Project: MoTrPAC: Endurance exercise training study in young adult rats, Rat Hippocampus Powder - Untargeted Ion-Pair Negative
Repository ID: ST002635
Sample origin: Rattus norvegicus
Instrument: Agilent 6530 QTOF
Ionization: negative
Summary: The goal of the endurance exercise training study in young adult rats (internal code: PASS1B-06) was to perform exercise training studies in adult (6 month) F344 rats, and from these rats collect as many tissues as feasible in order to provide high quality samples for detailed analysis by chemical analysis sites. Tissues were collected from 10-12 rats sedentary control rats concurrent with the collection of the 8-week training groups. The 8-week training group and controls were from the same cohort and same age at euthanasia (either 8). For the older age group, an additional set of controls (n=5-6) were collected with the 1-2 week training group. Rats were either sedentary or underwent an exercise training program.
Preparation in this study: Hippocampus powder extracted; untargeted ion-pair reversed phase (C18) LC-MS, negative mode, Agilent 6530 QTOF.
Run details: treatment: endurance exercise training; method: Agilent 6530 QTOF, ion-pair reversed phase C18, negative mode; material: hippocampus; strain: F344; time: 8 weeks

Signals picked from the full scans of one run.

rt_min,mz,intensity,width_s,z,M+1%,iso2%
1.88,141.017,3.6e3,9,-,-,-
1.88,217.003,3.0e3,14,-,-,-
1.88,480.986,2.0e3,21,-,-,-
1.88,216.854,2.0e3,16,-,-,-
1.88,61.989,1.5e3,15,-,-,-
1.88,574.947,1.4e3,7,-,-,-
1.88,143.992,1.3e3,9,-,-,-
1.90,556.971,2.3e3,15,-,-,-
1.90,558.969,1.1e3,23,-,-,-
1.91,656.951,1.4e3,8,-,-,-
1.91,498.982,1.4e3,16,-,-,-
1.91,374.993,1.3e3,35,-,-,-
1.91,620.997,1.2e3,7,-,-,-
1.91,401.986,1.2e3,16,-,-,-
1.93,474.969,1.5e3,18,-,-,-
1.93,714.955,1.3e3,18,-,-,-
1.93,146.967,1.1e3,24,-,-,-
1.95,516.957,1.5e3,15,-,-,-
2.00,496.979,2.2e3,10,-,-,-
2.00,479.011,2.1e3,11,-,-,-
2.00,638.975,1.6e3,22,-,-,-
2.00,456.996,1.4e3,22,-,-,-
2.01,397.006,4.0e3,11,-,-,-
2.01,234.957,2.6e3,10,-,-,-
2.01,315.003,1.5e3,11,-,-,-
2.01,408.990,1.4e3,8,-,-,-
2.01,375.021,1.4e3,9,-,-,-
2.01,332.976,1.3e3,12,-,-,-
2.01,430.972,1.3e3,10,-,-,-
2.01,508.943,1.2e3,10,-,-,-
2.03,414.978,2.3e3,12,-,-,-
2.03,321.020,2.1e3,11,-,-,-
2.03,572.972,1.6e3,8,-,-,-
2.03,375.054,1.6e3,10,-,-,-
2.03,555.003,1.3e3,11,-,-,-
2.03,580.984,1.2e3,13,-,-,-
2.03,644.990,1.2e3,7,-,-,-
2.04,293.052,3.2e3,8,-,-,-
2.04,451.040,2.0e3,9,-,-,-
2.04,408.961,1.5e3,9,-,-,-
2.04,561.008,1.5e3,5,-,-,-
2.04,590.943,1.4e3,13,-,-,-
2.06,490.966,2.2e3,13,-,-,-
2.06,533.041,1.8e3,8,-,-,-
2.06,234.974,1.6e3,24,-,-,-
2.06,495.000,1.2e3,9,-,-,-
2.08,463.014,2.0e3,20,-,-,-
2.08,220.009,1.9e3,11,-,-,-
2.08,422.996,1.5e3,17,-,-,-
2.13,132.924,1.3e3,11,-,-,-
2.13,420.059,1.3e3,10,-,-,-
2.16,236.004,1.6e3,11,-,-,-
2.18,491.133,2.3e3,8,-,-,-
2.18,530.188,2.0e3,7,-,-,-
2.18,602.149,1.3e3,8,-,-,-
2.19,180.066,4.8e3,8,-,-,-
2.19,333.143,3.0e3,7,-,-,-
2.19,480.202,2.1e3,7,-,-,-
2.19,562.206,1.9e3,7,-,-,-
2.19,383.128,1.8e3,6,-,-,-
2.19,415.147,1.6e3,5,-,-,-
2.19,354.083,1.3e3,7,-,-,-
2.19,534.087,1.3e3,5,-,-,-
2.19,512.227,1.3e3,4,-,-,-
2.19,644.209,1.2e3,5,-,-,-
2.19,633.278,1.1e3,4,-,-,-
2.21,250.952,2.7e3,12,-,-,-
2.21,568.225,1.7e3,6,-,-,-
2.21,580.170,1.4e3,5,-,-,-
2.21,683.263,1.3e3,5,-,-,-
2.21,513.115,1.1e3,7,-,-,-
2.23,325.042,3.0e3,6,-,-,-
2.23,409.130,2.6e3,8,-,-,-
2.23,486.222,2.2e3,6,-,-,-
2.23,436.242,1.7e3,5,-,-,-
2.23,529.177,1.6e3,6,-,-,-
2.23,339.165,1.2e3,4,-,-,-
2.24,633.139,1.1e3,10,-,-,-
2.26,452.083,2.4e3,15,-,-,-
2.26,552.056,1.8e3,27,-,-,-
2.26,616.092,1.4e3,4,-,-,-
2.28,528.068,1.3e3,23,-,-,-
2.28,141.017,1.2e3,5,-,-,-
2.29,424.136,2.0e3,6,-,-,-
2.31,534.079,2.6e3,8,-,-,-
2.31,395.096,1.9e3,5,-,-,-
2.31,152.030,1.5e3,12,-,-,-
2.31,483.053,1.4e3,5,-,-,-
2.31,681.143,1.4e3,8,-,-,-
2.31,463.010,1.2e3,7,-,-,-
2.33,470.056,1.9e3,19,-,-,-
2.33,628.041,1.8e3,20,-,-,-
2.33,582.127,1.3e3,5,-,-,-
2.33,436.097,1.3e3,11,-,-,-
2.34,441.153,4.5e3,10,-,-,-
2.34,588.065,2.1e3,14,-,-,-
2.34,623.133,1.9e3,20,-,-,-
2.34,560.145,1.6e3,4,-,-,-
2.34,484.163,1.4e3,8,-,-,-
2.34,388.052,1.3e3,23,-,-,-
2.34,611.173,1.3e3,15,-,-,-
2.36,365.169,4.2e3,9,-,-,-
2.36,397.142,3.2e3,11,-,-,-
2.36,212.090,2.7e3,11,-,-,-
2.36,412.112,2.5e3,7,-,-,-
2.36,490.099,2.5e3,13,-,-,-
2.36,600.249,2.2e3,9,-,-,-
2.36,676.232,2.0e3,9,-,-,-
2.36,605.161,1.7e3,20,-,-,-
2.36,617.112,1.7e3,19,-,-,-
2.36,543.125,1.4e3,12,-,-,-
2.36,683.115,1.2e3,9,-,-,-
2.36,725.174,1.2e3,12,-,-,-
2.36,590.061,1.2e3,6,-,-,-
2.36,517.139,1.2e3,17,-,-,-
2.36,461.122,1.1e3,5,-,-,-
2.38,518.246,4.8e3,7,-,-,-
2.38,289.184,4.3e3,5,-,-,-
2.38,594.230,3.4e3,8,-,-,-
2.38,631.220,3.4e3,10,-,-,-
2.38,447.173,2.6e3,9,-,-,-
2.38,448.195,2.4e3,6,-,-,-
2.38,665.303,2.4e3,6,-,-,-
2.38,565.185,2.2e3,9,-,-,-
2.38,671.322,2.2e3,6,-,-,-
2.38,530.199,2.1e3,5,-,-,-
2.38,701.097,1.8e3,9,-,-,-
2.38,855.369,1.8e3,5,-,-,-
2.38,452.213,1.7e3,5,-,-,-
2.38,849.348,1.7e3,6,-,-,-
2.38,607.292,1.6e3,5,-,-,-
2.38,694.207,1.6e3,9,-,-,-
2.38,708.313,1.6e3,5,-,-,-
2.38,722.263,1.5e3,6,-,-,-
2.38,712.243,1.5e3,9,-,-,-
2.38,535.109,1.5e3,9,-,-,-
2.38,111.021,1.4e3,12,-,-,-
2.38,423.083,1.4e3,6,-,-,-
2.38,682.256,1.4e3,7,-,-,-
2.38,536.220,1.4e3,8,-,-,-
2.38,705.129,1.3e3,11,-,-,-
2.38,200.056,1.3e3,12,-,-,-
2.38,588.211,1.3e3,7,-,-,-
2.38,618.221,1.3e3,7,-,-,-
2.38,747.306,1.2e3,7,-,-,-
2.38,453.191,1.2e3,14,-,-,-
2.38,621.130,1.2e3,6,-,-,-
2.39,130.088,4.6e3,7,-,-,-
2.39,512.226,4.5e3,7,1,28,-
2.39,558.164,4.5e3,7,1,44,-
2.39,359.150,4.2e3,10,-,-,-
2.39,402.159,4.2e3,10,-,-,-
2.39,625.200,4.0e3,11,1,39,-
2.39,696.274,3.9e3,8,1,40,-
2.39,714.246,3.8e3,7,-,-,-
2.39,702.294,3.8e3,7,1,30,-
2.39,589.319,3.6e3,6,-,-,-
2.39,442.262,3.3e3,5,-,-,-
2.39,583.300,3.1e3,6,-,-,-
2.39,523.155,2.9e3,11,-,-,-
2.39,110.025,2.9e3,10,-,-,-
2.39,555.235,2.8e3,8,-,-,-
2.39,647.184,2.7e3,9,-,-,-
2.39,564.181,2.5e3,7,-,-,-
2.39,541.130,2.5e3,17,-,-,-
2.39,543.199,2.4e3,10,-,-,-
2.39,796.249,2.4e3,7,-,-,-
2.39,601.269,2.2e3,5,-,-,-
2.39,459.126,2.1e3,13,-,-,-
2.39,569.187,2.0e3,7,-,-,-
2.39,718.258,1.9e3,7,-,-,-
2.39,683.276,1.9e3,6,-,-,-
2.39,612.202,1.9e3,11,-,-,-
2.39,529.178,1.9e3,6,-,-,-
2.39,778.277,1.8e3,7,-,-,-
2.39,867.323,1.7e3,4,-,-,-
2.39,215.065,1.6e3,6,-,-,-
2.39,379.173,1.6e3,8,-,-,-
2.39,716.244,1.6e3,6,-,-,-
2.39,428.076,1.5e3,9,-,-,-
2.39,524.264,1.5e3,8,-,-,-
2.39,454.215,1.5e3,6,-,-,-
2.39,683.125,1.5e3,9,-,-,-
2.39,581.154,1.4e3,9,-,-,-
2.39,713.217,1.4e3,12,-,-,-
2.39,873.341,1.4e3,4,-,-,-
2.39,703.089,1.4e3,5,-,-,-
2.39,736.377,1.4e3,4,-,-,-
2.39,534.218,1.4e3,7,-,-,-
2.39,325.984,1.3e3,11,-,-,-
2.39,688.187,1.3e3,6,-,-,-
2.39,653.202,1.3e3,9,-,-,-
2.39,377.121,1.3e3,9,-,-,-
2.39,677.342,1.3e3,5,-,-,-
2.39,588.113,1.3e3,6,-,-,-
2.39,759.256,1.2e3,4,-,-,-
2.39,616.221,1.2e3,5,-,-,-
2.41,430.077,4.0e3,10,1,31,49
2.41,567.190,3.9e3,8,-,-,-
2.41,643.173,3.2e3,9,1,39,67
2.41,487.090,3.1e3,11,-,-,-
2.41,720.266,3.0e3,6,-,-,-
2.41,512.079,2.8e3,13,-,-,-
2.41,536.057,2.1e3,7,-,-,-
2.41,827.219,2.0e3,6,-,-,-
2.41,815.265,1.9e3,6,-,-,-
2.41,665.157,1.7e3,10,-,-,-
2.41,523.057,1.6e3,9,-,-,-
2.41,569.093,1.5e3,9,-,-,-
2.41,784.295,1.5e3,7,-,-,-
2.41,707.203,1.5e3,10,-,-,-
2.41,699.112,1.4e3,13,-,-,-
2.41,831.232,1.3e3,5,-,-,-
2.41,594.082,1.2e3,13,-,-,-
2.41,802.265,1.1e3,5,-,-,-
2.43,478.142,5.0e3,11,-,-,-
2.43,662.188,2.7e3,10,-,-,-
2.43,649.192,2.1e3,9,-,-,-
2.43,980.300,1.8e3,5,-,-,-
2.43,674.143,1.4e3,7,-,-,-
2.43,347.048,1.3e3,18,-,-,-
2.43,610.202,1.3e3,5,-,-,-
2.43,100.934,1.3e3,15,-,-,-
2.43,658.115,1.3e3,14,-,-,-
2.43,570.009,1.2e3,8,-,-,-
2.43,670.213,1.1e3,7,-,-,-
2.44,472.125,3.5e3,15,-,-,-
2.44,494.109,2.2e3,10,-,-,-
2.44,1040.038,1.8e3,68,-,-,-
2.44,288.076,1.7e3,21,-,-,-
2.44,492.095,1.5e3,10,-,-,-
2.44,342.988,1.3e3,12,-,-,-
2.44,599.140,1.2e3,18,-,-,-
2.44,124.008,1.1e3,14,-,-,-
2.46,576.111,3.4e3,10,-,-,-
2.46,554.129,3.2e3,15,-,-,-
2.46,543.050,2.9e3,12,-,-,-
2.46,572.100,2.5e3,12,-,-,-
2.46,560.147,1.9e3,5,-,-,-
2.46,544.050,1.8e3,6,-,-,-
2.46,546.041,1.7e3,19,-,-,-
2.46,500.128,1.7e3,13,-,-,-
2.46,115.921,1.4e3,15,-,-,-
2.46,378.119,1.4e3,10,-,-,-
2.46,514.074,1.4e3,12,-,-,-
2.46,738.175,1.4e3,10,-,-,-
2.46,696.128,1.3e3,8,-,-,-
2.46,376.098,1.2e3,26,-,-,-
2.46,656.172,1.1e3,9,-,-,-
2.48,509.114,4.1e3,11,1,39,-
2.48,325.065,3.9e3,15,-,-,-
2.48,540.044,3.2e3,9,-,-,-
2.48,585.101,2.0e3,6,-,-,-
2.48,370.080,1.9e3,24,-,-,-
2.48,591.112,1.9e3,14,-,-,-
2.48,407.068,1.8e3,8,-,-,-
2.48,443.002,1.8e3,7,-,-,-
2.48,545.045,1.8e3,13,-,-,-
2.48,630.114,1.7e3,6,-,-,-
2.48,132.924,1.7e3,15,-,-,-
2.48,565.034,1.5e3,4,-,-,-
2.48,612.043,1.4e3,6,-,-,-
2.49,401.052,3.9e3,8,-,-,-
2.49,441.006,3.3e3,7,-,-,-
2.49,423.034,3.1e3,9,-,-,-
2.49,99.926,2.3e3,20,-,-,-
2.49,483.054,1.8e3,8,-,-,-
2.49,416.016,1.7e3,9,-,-,-
2.49,516.992,1.5e3,6,-,-,-
2.49,692.056,1.3e3,8,-,-,-
2.51,130.944,3.5e3,18,-,-,-
2.51,523.008,2.2e3,7,-,-,-
2.51,429.050,1.7e3,5,-,-,-
2.51,587.038,1.3e3,11,-,-,-
2.53,505.036,3.1e3,9,-,-,-
2.53,134.047,3.0e3,13,-,-,-
2.53,538.990,1.7e3,9,-,-,-
2.53,540.968,1.5e3,6,-,-,-
2.53,581.019,1.3e3,6,-,-,-
2.56,656.949,1.9e3,18,-,-,-
2.56,545.013,1.5e3,19,-,-,-
2.58,299.004,1.3e3,14,-,-,-
2.59,538.997,1.8e3,19,-,-,-
2.61,141.018,1.8e3,18,-,-,-
2.61,621.003,1.5e3,24,-,-,-
2.61,738.952,1.4e3,19,-,-,-
2.61,627.015,1.3e3,20,-,-,-
2.61,532.922,1.2e3,28,-,-,-
2.61,658.942,1.1e3,18,-,-,-
2.63,620.995,1.6e3,15,-,-,-
2.63,576.939,1.5e3,18,-,-,-
2.63,640.963,1.3e3,12,-,-,-
2.63,712.881,1.2e3,8,-,-,-
2.63,518.953,1.2e3,24,-,-,-
2.63,478.983,1.1e3,12,-,-,-
2.64,480.986,2.8e3,12,-,-,-
2.64,463.012,2.7e3,19,-,-,-
2.64,638.972,2.7e3,21,-,-,-
2.64,574.951,2.2e3,26,-,-,-
2.64,498.982,2.1e3,17,-,-,-
2.64,456.995,1.6e3,26,-,-,-
2.64,696.923,1.2e3,20,-,-,-
2.64,572.942,1.2e3,19,-,-,-
2.66,516.955,2.1e3,19,-,-,-
2.66,299.007,1.9e3,19,-,-,-
2.66,732.930,1.4e3,15,-,-,-
2.66,674.945,1.3e3,12,-,-,-
2.68,474.969,2.2e3,19,-,-,-
2.68,381.009,2.1e3,13,-,-,-
2.68,374.992,1.7e3,11,-,-,-
2.68,616.928,1.5e3,13,-,-,-
2.68,720.967,1.4e3,14,-,-,-
2.68,680.961,1.1e3,19,1,58,-
2.69,216.854,2.9e3,62,-,-,-
2.69,556.971,2.7e3,26,-,-,-
2.69,598.956,1.5e3,27,-,-,-
2.69,580.984,1.5e3,27,-,-,-
2.69,398.982,1.2e3,20,-,-,-
2.71,562.985,1.3e3,23,-,-,-
2.71,814.937,1.1e3,14,-,-,-
2.73,422.998,1.5e3,17,-,-,-
2.74,217.003,3.1e3,27,-,-,-
2.74,476.964,1.3e3,23,-,-,-
2.74,640.973,1.3e3,6,-,-,-
2.76,234.976,1.5e3,18,-,-,-
2.78,392.965,1.2e3,21,-,-,-
2.78,614.924,1.1e3,23,-,-,-
2.81,592.936,1.3e3,23,-,-,-
2.86,522.969,1.2e3,15,-,-,-
2.88,534.929,1.1e3,8,-,-,-
2.89,734.928,1.2e3,9,-,-,-
3.18,374.992,1.5e3,26,-,-,-
3.18,511.951,1.1e3,34,-,-,-
3.21,498.983,1.7e3,20,-,-,-
3.21,638.972,1.3e3,25,-,-,-
3.24,576.935,1.2e3,15,-,-,-
3.28,217.003,2.3e3,16,-,-,-
3.29,574.949,1.7e3,25,-,-,-
3.29,680.960,1.1e3,25,-,-,-
3.33,381.009,1.4e3,28,-,-,-
3.34,1052.944,1.1e3,7,-,-,-
3.36,529.924,1.2e3,24,-,-,-
3.38,159.940,1.4e3,23,-,-,-
3.38,576.942,1.1e3,10,-,-,-
3.46,1079.942,2.3e3,12,1,39,-
3.46,118.925,1.2e3,30,-,-,-
3.48,1051.947,1.3e3,20,-,-,-
3.48,141.017,1.3e3,16,-,-,-
3.51,656.944,1.1e3,11,-,-,-
3.54,982.993,1.2e3,14,-,-,-
3.56,102.976,1.6e3,22,-,-,-
3.59,353.029,2.2e3,9,-,-,-
3.59,639.083,1.6e3,4,-,-,-
3.59,522.063,1.4e3,5,-,-,-
3.61,515.046,1.9e3,13,-,-,-
3.61,636.073,1.4e3,8,1,63,-
3.64,337.064,2.1e3,12,-,-,-
3.64,617.099,1.5e3,20,-,-,-
3.64,516.047,1.1e3,22,-,-,-
3.66,165.960,1.5e3,6,-,-,-
3.66,351.015,1.3e3,9,-,-,-
3.67,216.962,2.0e3,14,-,-,-
3.67,478.099,1.6e3,16,-,-,-
3.67,243.977,1.4e3,19,-,-,-
3.67,228.961,1.2e3,12,-,-,-
3.69,349.019,2.8e3,20,-,-,-
3.69,267.073,2.7e3,26,-,-,-
3.69,467.039,1.4e3,10,-,-,-
3.72,1067.050,1.2e3,13,-,-,-
3.74,347.018,1.4e3,16,-,-,-
3.74,316.084,1.2e3,8,-,-,-
3.76,181.976,1.6e3,15,-,-,-
3.76,133.924,1.6e3,9,-,-,-
3.76,202.982,1.6e3,12,-,-,-
3.77,100.934,3.5e3,15,-,-,-
3.81,184.972,5.2e3,14,-,-,-
3.81,227.961,3.7e3,14,-,-,-
3.81,346.012,1.8e3,20,-,-,-
3.82,315.081,4.7e3,21,-,-,-
3.82,246.973,4.0e3,16,-,-,-
3.82,369.001,1.2e3,16,-,-,-
3.82,332.048,1.2e3,15,-,-,-
3.84,247.972,1.4e3,20,-,-,-
3.84,130.929,1.1e3,8,-,-,-
3.86,535.154,2.2e3,23,-,-,-
3.86,678.063,1.5e3,18,-,-,-
3.86,98.025,1.3e3,14,-,-,-
3.87,436.108,3.3e3,6,1,21,-
3.89,718.021,1.5e3,5,-,-,-
3.91,500.081,1.4e3,9,-,-,-
3.92,467.038,1.4e3,10,-,-,-
3.99,199.851,2.1e3,10,-,-,-
3.99,216.854,1.5e3,18,-,-,-
4.02,102.976,1.6e3,17,-,-,-
4.04,234.977,1.5e3,16,-,-,-
4.06,130.944,1.6e3,16,-,-,-
4.11,529.925,1.5e3,13,-,-,-
4.11,565.177,1.4e3,8,-,-,-
4.11,118.926,1.1e3,18,-,-,-
4.12,429.949,1.2e3,9,-,-,-
